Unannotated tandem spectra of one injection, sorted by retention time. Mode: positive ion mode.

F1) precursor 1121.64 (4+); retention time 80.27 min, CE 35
<peaks>
<ion mz="1999.97" intensity="0.201"/>
<ion mz="1998.96" intensity="0.095"/>
<ion mz="1994.19" intensity="0.191"/>
<ion mz="1987.15" intensity="0.158"/>
<ion mz="1984.58" intensity="0.398"/>
<ion mz="1983.82" intensity="0.412"/>
<ion mz="1982.81" intensity="0.167"/>
<ion mz="1978.63" intensity="0.174"/>
<ion mz="1976.32" intensity="0.086"/>
<ion mz="1974.88" intensity="0.135"/>
<ion mz="1969.98" intensity="0.398"/>
<ion mz="1953.26" intensity="0.291"/>
<ion mz="1948.63" intensity="0.111"/>
<ion mz="1935.68" intensity="0.220"/>
<ion mz="1932.94" intensity="0.292"/>
<ion mz="1928.88" intensity="0.083"/>
<ion mz="1914.18" intensity="0.120"/>
<ion mz="1910.52" intensity="0.181"/>
<ion mz="1903.59" intensity="1.000"/>
<ion mz="1901.69" intensity="0.082"/>
<ion mz="1898.26" intensity="0.200"/>
<ion mz="1834.93" intensity="0.188"/>
<ion mz="1804.55" intensity="0.165"/>
<ion mz="1348.44" intensity="0.370"/>
<ion mz="1247.86" intensity="0.124"/>
<ion mz="1064.20" intensity="0.169"/>
<ion mz="1008.36" intensity="0.086"/>
<ion mz="990.22" intensity="0.154"/>
</peaks>

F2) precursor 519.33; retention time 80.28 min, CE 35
<peaks>
<ion mz="501.48" intensity="1.000"/>
<ion mz="500.52" intensity="0.305"/>
<ion mz="478.58" intensity="0.076"/>
<ion mz="385.49" intensity="0.082"/>
<ion mz="184.03" intensity="0.123"/>
</peaks>

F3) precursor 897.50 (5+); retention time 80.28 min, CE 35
<peaks>
<ion mz="1995.19" intensity="0.033"/>
<ion mz="1989.81" intensity="0.149"/>
<ion mz="1988.22" intensity="0.142"/>
<ion mz="1985.97" intensity="0.152"/>
<ion mz="1982.57" intensity="0.175"/>
<ion mz="1980.12" intensity="0.049"/>
<ion mz="1979.49" intensity="0.359"/>
<ion mz="1978.38" intensity="0.102"/>
<ion mz="1973.83" intensity="1.000"/>
<ion mz="1968.68" intensity="0.105"/>
<ion mz="1964.68" intensity="0.031"/>
<ion mz="1955.96" intensity="0.042"/>
<ion mz="1953.52" intensity="0.041"/>
<ion mz="1950.57" intensity="0.074"/>
<ion mz="1948.22" intensity="0.309"/>
<ion mz="1936.96" intensity="0.038"/>
<ion mz="1928.13" intensity="0.065"/>
<ion mz="1921.95" intensity="0.045"/>
<ion mz="1881.50" intensity="0.031"/>
<ion mz="1874.62" intensity="0.071"/>
<ion mz="1247.92" intensity="0.095"/>
<ion mz="1092.63" intensity="0.047"/>
<ion mz="1008.34" intensity="0.031"/>
<ion mz="874.10" intensity="0.055"/>
<ion mz="868.13" intensity="0.060"/>
</peaks>

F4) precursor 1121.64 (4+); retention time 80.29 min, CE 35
<peaks>
<ion mz="1997.09" intensity="0.095"/>
<ion mz="1996.25" intensity="0.412"/>
<ion mz="1994.32" intensity="0.238"/>
<ion mz="1993.37" intensity="0.208"/>
<ion mz="1990.83" intensity="0.122"/>
<ion mz="1985.98" intensity="0.111"/>
<ion mz="1983.93" intensity="0.424"/>
<ion mz="1982.04" intensity="0.061"/>
<ion mz="1980.24" intensity="0.313"/>
<ion mz="1979.48" intensity="0.067"/>
<ion mz="1976.45" intensity="0.724"/>
<ion mz="1975.49" intensity="0.827"/>
<ion mz="1971.72" intensity="0.159"/>
<ion mz="1970.12" intensity="0.044"/>
<ion mz="1966.80" intensity="0.057"/>
<ion mz="1964.68" intensity="0.326"/>
<ion mz="1963.64" intensity="0.084"/>
<ion mz="1962.33" intensity="0.818"/>
<ion mz="1961.22" intensity="1.000"/>
<ion mz="1958.53" intensity="0.112"/>
<ion mz="1954.35" intensity="0.360"/>
<ion mz="1937.68" intensity="0.087"/>
<ion mz="1924.12" intensity="0.098"/>
<ion mz="1923.22" intensity="0.053"/>
<ion mz="1898.40" intensity="0.044"/>
<ion mz="1892.23" intensity="0.108"/>
<ion mz="1880.37" intensity="0.086"/>
<ion mz="1874.34" intensity="0.192"/>
</peaks>

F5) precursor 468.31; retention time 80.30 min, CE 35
<peaks>
<ion mz="450.41" intensity="1.000"/>
<ion mz="184.08" intensity="0.205"/>
</peaks>

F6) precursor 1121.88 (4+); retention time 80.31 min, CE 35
<peaks>
<ion mz="1998.25" intensity="0.238"/>
<ion mz="1996.87" intensity="0.165"/>
<ion mz="1994.31" intensity="0.568"/>
<ion mz="1993.49" intensity="0.123"/>
<ion mz="1988.28" intensity="0.072"/>
<ion mz="1984.84" intensity="0.047"/>
<ion mz="1976.63" intensity="1.000"/>
<ion mz="1975.81" intensity="0.072"/>
<ion mz="1972.84" intensity="0.057"/>
<ion mz="1972.19" intensity="0.047"/>
<ion mz="1966.96" intensity="0.059"/>
<ion mz="1963.00" intensity="0.226"/>
<ion mz="1953.13" intensity="0.082"/>
<ion mz="1948.83" intensity="0.105"/>
<ion mz="1941.42" intensity="0.055"/>
<ion mz="1932.92" intensity="0.358"/>
<ion mz="1919.85" intensity="0.097"/>
<ion mz="1915.97" intensity="0.107"/>
<ion mz="1910.10" intensity="0.073"/>
<ion mz="1900.94" intensity="0.062"/>
<ion mz="1897.87" intensity="0.088"/>
<ion mz="1888.96" intensity="0.432"/>
<ion mz="1848.72" intensity="0.053"/>
<ion mz="1457.51" intensity="0.042"/>
<ion mz="1247.79" intensity="0.053"/>
<ion mz="1195.59" intensity="0.045"/>
<ion mz="1008.66" intensity="0.049"/>
<ion mz="766.84" intensity="0.043"/>
</peaks>

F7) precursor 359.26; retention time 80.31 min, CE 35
<peaks>
<ion mz="341.22" intensity="1.000"/>
<ion mz="324.28" intensity="0.037"/>
<ion mz="323.41" intensity="0.043"/>
<ion mz="313.27" intensity="0.040"/>
<ion mz="265.28" intensity="0.063"/>
<ion mz="251.22" intensity="0.156"/>
<ion mz="250.18" intensity="0.053"/>
<ion mz="247.37" intensity="0.057"/>
</peaks>

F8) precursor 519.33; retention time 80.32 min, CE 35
<peaks>
<ion mz="501.54" intensity="1.000"/>
<ion mz="500.47" intensity="0.289"/>
<ion mz="473.47" intensity="0.037"/>
<ion mz="259.88" intensity="0.046"/>
<ion mz="184.06" intensity="0.402"/>
</peaks>

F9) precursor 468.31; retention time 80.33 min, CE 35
<peaks>
<ion mz="450.45" intensity="1.000"/>
<ion mz="184.06" intensity="0.151"/>
</peaks>

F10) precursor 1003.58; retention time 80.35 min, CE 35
<peaks>
<ion mz="992.55" intensity="0.112"/>
<ion mz="968.17" intensity="1.000"/>
<ion mz="958.56" intensity="0.233"/>
<ion mz="917.62" intensity="0.405"/>
<ion mz="915.28" intensity="0.208"/>
<ion mz="453.17" intensity="0.126"/>
<ion mz="436.45" intensity="0.344"/>
</peaks>

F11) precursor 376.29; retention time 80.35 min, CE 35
<peaks>
<ion mz="358.20" intensity="1.000"/>
</peaks>

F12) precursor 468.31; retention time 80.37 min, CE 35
<peaks>
<ion mz="450.47" intensity="1.000"/>
<ion mz="184.07" intensity="0.128"/>
</peaks>

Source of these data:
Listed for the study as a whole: food metagenome, blank sample
Instrument: LTQ-FT (Thermo Fisher Scientific)
Sample: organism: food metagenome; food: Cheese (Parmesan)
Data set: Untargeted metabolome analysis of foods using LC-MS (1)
